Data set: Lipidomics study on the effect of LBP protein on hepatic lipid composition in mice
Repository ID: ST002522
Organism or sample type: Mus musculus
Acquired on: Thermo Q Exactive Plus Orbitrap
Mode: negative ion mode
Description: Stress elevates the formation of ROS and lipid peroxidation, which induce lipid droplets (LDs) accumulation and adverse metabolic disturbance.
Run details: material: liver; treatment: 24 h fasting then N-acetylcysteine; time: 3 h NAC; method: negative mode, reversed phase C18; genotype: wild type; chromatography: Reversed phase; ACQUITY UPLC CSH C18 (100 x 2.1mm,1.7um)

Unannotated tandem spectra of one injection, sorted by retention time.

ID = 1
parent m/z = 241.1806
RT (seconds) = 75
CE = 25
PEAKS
[110.936, 2.7] [121.118, 2.9] [181.159, 5.7] [195.139, 4.6] [197.097, 3.5]
[197.144, 8.8] [197.225, 3.3] [241.181, 100.0]

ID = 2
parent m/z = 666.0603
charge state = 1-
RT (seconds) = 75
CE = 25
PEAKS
[166.510, 1.2] [666.060, 100.0]

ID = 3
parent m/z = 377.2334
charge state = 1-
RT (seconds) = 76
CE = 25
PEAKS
[85.029, 23.8] [137.885, 14.2] [144.903, 14.2] [148.113, 16.0] [177.129, 15.2]
[179.106, 30.8] [209.117, 23.7] [221.118, 20.3] [221.154, 31.8] [236.105, 44.5]
[293.177, 36.5] [297.221, 14.8] [301.226, 25.5] [377.236, 100.0]

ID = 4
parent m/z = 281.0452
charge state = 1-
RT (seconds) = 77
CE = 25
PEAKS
[112.985, 42.5] [170.075, 6.2] [213.032, 5.7] [213.149, 20.8] [219.176, 5.8]
[266.022, 46.5] [281.045, 100.0]

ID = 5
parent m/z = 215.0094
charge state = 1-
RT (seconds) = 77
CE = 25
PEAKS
[214.960, 0.8] [215.009, 100.0] [215.048, 0.7] [215.058, 0.6] [215.072, 0.5]
[215.127, 1.0]

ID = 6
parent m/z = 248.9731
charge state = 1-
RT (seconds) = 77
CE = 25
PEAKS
[112.985, 1.6] [248.973, 100.0]

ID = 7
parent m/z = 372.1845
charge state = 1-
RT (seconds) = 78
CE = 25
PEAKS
[100.932, 10.2] [106.109, 4.9] [115.920, 100.0] [116.927, 16.9] [153.049, 5.1]
[159.020, 4.5] [229.880, 6.8] [277.695, 5.5] [353.221, 5.7] [372.185, 15.9]

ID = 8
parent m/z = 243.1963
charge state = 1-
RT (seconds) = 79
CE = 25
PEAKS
[82.029, 5.2] [110.024, 92.2] [111.018, 7.9] [115.920, 9.5] [140.034, 14.8]
[146.960, 5.7] [152.034, 23.4] [153.030, 14.1] [158.976, 8.2] [174.956, 26.9]
[200.056, 74.3] [225.150, 6.7] [228.880, 5.4] [243.196, 100.0]

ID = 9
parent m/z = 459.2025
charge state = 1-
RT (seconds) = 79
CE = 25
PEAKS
[90.925, 18.3] [228.075, 46.1] [269.212, 25.6] [270.216, 100.0] [301.223, 32.3]
[373.905, 18.1]

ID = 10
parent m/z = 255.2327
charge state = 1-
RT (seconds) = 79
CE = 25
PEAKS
[81.020, 3.4] [92.103, 3.4] [101.933, 3.4] [116.928, 6.4] [187.133, 7.0]
[211.170, 6.1] [226.904, 12.2] [255.232, 100.0]

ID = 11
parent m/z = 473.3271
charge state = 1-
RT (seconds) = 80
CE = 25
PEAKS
[127.059, 6.0] [130.892, 5.6] [133.951, 6.1] [199.122, 5.5] [225.927, 5.8]
[245.192, 5.9] [318.816, 6.1] [473.329, 100.0]

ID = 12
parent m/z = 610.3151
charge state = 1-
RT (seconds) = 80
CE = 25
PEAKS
[79.971, 15.1] [110.933, 17.0] [173.061, 14.1] [196.187, 16.6] [281.228, 89.9]
[301.213, 19.8] [325.218, 65.8] [378.967, 16.5] [550.296, 100.0]

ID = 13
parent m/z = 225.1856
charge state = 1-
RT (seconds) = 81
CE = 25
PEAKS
[112.985, 3.3] [163.112, 3.2] [181.050, 3.3] [181.123, 6.7] [181.160, 4.6]
[207.103, 3.5] [225.186, 100.0]

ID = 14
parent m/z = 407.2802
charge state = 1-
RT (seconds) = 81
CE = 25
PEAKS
[301.222, 0.6] [407.280, 100.0]

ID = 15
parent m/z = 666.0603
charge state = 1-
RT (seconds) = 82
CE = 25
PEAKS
[166.510, 1.2] [666.060, 100.0]

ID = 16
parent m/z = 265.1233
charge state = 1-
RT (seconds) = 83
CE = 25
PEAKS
[96.959, 5.7] [112.984, 3.7] [128.884, 0.9] [136.153, 0.9] [247.113, 2.6]
[265.122, 100.0]

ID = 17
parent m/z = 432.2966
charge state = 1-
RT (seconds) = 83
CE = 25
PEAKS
[79.956, 3.9] [110.930, 3.5] [112.985, 4.5] [124.006, 32.6] [144.894, 3.1]
[243.196, 100.0]

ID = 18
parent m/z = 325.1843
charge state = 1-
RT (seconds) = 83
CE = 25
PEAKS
[77.058, 1.5] [87.007, 1.7] [100.892, 1.5] [119.955, 1.6] [227.024, 3.4]
[277.017, 1.5] [301.220, 3.7] [325.183, 100.0]

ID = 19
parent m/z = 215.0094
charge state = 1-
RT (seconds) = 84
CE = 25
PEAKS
[214.960, 0.9] [215.009, 100.0] [215.058, 0.5] [215.072, 0.5] [215.128, 1.0]
[215.165, 1.1]

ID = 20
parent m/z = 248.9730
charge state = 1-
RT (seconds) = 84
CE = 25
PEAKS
[112.985, 1.7] [151.025, 0.7] [248.973, 100.0]

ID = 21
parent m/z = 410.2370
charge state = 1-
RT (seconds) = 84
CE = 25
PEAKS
[77.087, 1.1] [99.924, 4.7] [117.006, 1.1] [227.164, 2.7] [240.049, 1.3]
[305.938, 1.3] [410.237, 100.0]

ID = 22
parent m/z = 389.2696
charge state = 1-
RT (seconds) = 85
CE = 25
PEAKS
[227.266, 6.2] [227.288, 5.2] [282.792, 3.9] [301.215, 6.7] [389.273, 100.0]

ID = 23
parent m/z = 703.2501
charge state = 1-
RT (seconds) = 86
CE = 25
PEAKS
[144.889, 19.1] [152.996, 29.8] [211.227, 17.3] [303.232, 22.1] [315.051, 20.5]
[349.835, 16.5] [619.289, 100.0] [670.785, 18.0] [674.092, 21.5] [689.848, 18.5]

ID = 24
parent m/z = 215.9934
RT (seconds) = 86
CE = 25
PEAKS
[144.008, 2.0] [148.043, 0.8] [215.993, 100.0]

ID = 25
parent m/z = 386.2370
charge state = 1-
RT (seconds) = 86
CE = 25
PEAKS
[96.557, 1.2] [386.237, 100.0]

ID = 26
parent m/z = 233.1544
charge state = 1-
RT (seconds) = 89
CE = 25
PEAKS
[97.065, 2.3] [113.023, 1.7] [116.920, 3.3] [159.065, 5.7] [176.941, 2.4]
[188.942, 3.8] [233.154, 100.0]

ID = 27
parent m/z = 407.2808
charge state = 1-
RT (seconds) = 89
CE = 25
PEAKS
[186.966, 1.9] [214.750, 2.1] [407.281, 100.0]

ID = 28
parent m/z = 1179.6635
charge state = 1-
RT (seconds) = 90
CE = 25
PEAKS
[242.080, 5.4] [283.243, 22.8] [327.233, 72.5] [552.310, 100.0] [612.332, 4.9]

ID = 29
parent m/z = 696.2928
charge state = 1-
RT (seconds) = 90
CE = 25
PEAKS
[128.959, 100.0] [129.018, 7.7] [144.907, 4.5] [242.080, 5.0] [283.242, 21.6]
[301.211, 7.1] [327.232, 71.8] [552.310, 75.2] [560.806, 4.3] [689.909, 4.2]

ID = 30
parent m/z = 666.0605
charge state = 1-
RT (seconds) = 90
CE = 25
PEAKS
[81.906, 1.3] [110.946, 1.6] [149.108, 1.5] [236.798, 1.3] [301.219, 3.8]
[461.008, 1.4] [495.313, 1.4] [588.813, 1.5] [651.773, 1.5] [666.061, 100.0]
